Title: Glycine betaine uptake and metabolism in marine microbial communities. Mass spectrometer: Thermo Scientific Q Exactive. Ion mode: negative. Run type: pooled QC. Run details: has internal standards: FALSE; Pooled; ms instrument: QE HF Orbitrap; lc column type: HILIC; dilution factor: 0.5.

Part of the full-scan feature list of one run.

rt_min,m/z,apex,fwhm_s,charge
0.21,417.8450,1.5e5,6,-
0.21,225.9682,1.3e5,6,-
0.23,117.0183,4.2e5,19,-
0.23,244.8748,2.6e5,19,-
0.23,146.9861,1.7e5,15,-
0.24,134.0351,2.2e5,14,-
0.24,129.0911,1.3e5,9,-
0.26,157.0151,5.3e5,59,-
0.26,226.0543,2.7e5,21,-
0.26,81.0140,1.8e5,14,-
0.29,131.0354,3.2e5,8,-
0.29,118.0400,2.6e5,11,-
0.29,171.0668,2.5e5,10,-
0.29,186.0780,1.9e5,7,-
0.30,91.0291,5.5e5,6,-
0.30,121.0509,4.3e5,7,-
0.30,130.0401,3.9e5,7,-
0.30,61.0270,3.5e5,41,-
0.30,148.0508,2.8e5,7,-
0.30,147.0667,2.1e5,11,-
0.32,284.2679,2.6e5,16,-
0.32,284.8676,1.9e5,29,-
0.32,343.8968,1.4e5,7,-
0.32,288.8959,1.1e5,6,-
0.33,61.0170,5.7e5,5,-
0.33,82.0399,5.3e5,6,-
0.33,92.0243,3.7e5,7,-
0.33,136.0507,3.1e5,8,-
0.33,123.0554,2.3e5,12,-
0.33,163.0618,2.0e5,14,-
0.33,99.0188,1.7e5,18,-
0.33,375.8553,1.6e5,19,-
0.33,150.0665,1.4e5,14,-
0.35,227.2016,1.4e5,14,-
0.37,228.1840,1.9e5,6,-
0.37,613.2996,1.7e5,4,-
0.37,109.9409,9.1e4,7,-
0.38,118.9317,1.0e5,13,-
0.40,61.0048,2.0e5,17,-
0.43,60.9572,2.2e5,6,-
0.43,442.8648,1.5e5,8,-
0.43,143.9149,1.1e5,8,-
0.44,138.9095,2.1e5,24,-
0.46,60.9565,2.8e5,25,-
0.50,138.0187,1.4e5,7,-
0.50,87.0077,1.1e5,22,-
0.52,228.1725,1.9e5,5,-
0.53,82.0399,3.2e5,6,-
0.53,81.0447,2.5e5,10,-
0.56,121.0509,2.4e5,9,-
0.58,60.9666,3.7e5,19,-
0.58,228.1673,1.9e5,6,-
0.59,133.0511,1.5e5,6,-
0.59,163.0618,1.2e5,6,-
0.61,92.0243,1.7e5,9,-
0.61,107.0434,1.5e5,9,-
0.61,138.0188,1.1e5,9,-
0.64,60.9566,3.2e5,23,-
0.66,139.9747,9.5e4,15,-
0.69,228.1606,1.8e5,8,-
0.69,101.0233,1.1e5,30,-
0.70,375.8697,1.4e5,13,-
0.70,115.0026,1.3e5,6,-
0.72,348.3880,1.3e5,5,-
0.72,139.9372,1.0e5,6,-
0.73,214.0807,2.9e5,11,-
0.75,60.9474,3.6e5,185,-
0.76,120.0557,4.8e5,5,-
0.76,145.0511,4.6e5,6,-
0.76,171.0668,4.3e5,7,-
0.76,121.0509,3.9e5,6,-
0.76,158.0075,2.8e5,77,-
0.76,133.0511,2.8e5,6,-
0.76,136.0507,1.8e5,12,-
0.78,163.0618,2.6e5,7,-
0.81,92.0494,1.2e5,27,-
0.86,300.9799,2.2e5,12,-
0.86,228.1511,2.0e5,7,-
0.86,105.9348,1.1e5,12,-
0.87,141.0006,1.4e5,12,-
0.87,143.9148,1.3e5,7,-
0.87,146.0238,1.1e5,9,-
0.90,228.1470,1.9e5,10,-
0.92,61.0268,3.9e5,12,-
0.92,95.0240,1.7e5,22,-
0.94,96.0080,1.4e5,39,-
0.94,123.9011,1.1e5,27,-
0.95,145.0511,4.7e5,7,-
0.95,61.0359,3.1e5,9,-
0.95,131.0354,2.4e5,8,-
0.95,134.0351,2.3e5,13,-
0.95,107.0240,1.8e5,6,-
0.97,91.0291,6.4e5,7,-
0.97,82.0399,5.3e5,10,-
0.97,136.0508,3.9e5,6,-
0.97,92.0243,3.7e5,7,-
0.97,68.0130,3.3e5,19,-
0.97,148.0508,3.3e5,8,-
0.97,120.0557,3.2e5,8,-
0.97,130.0401,2.9e5,12,-
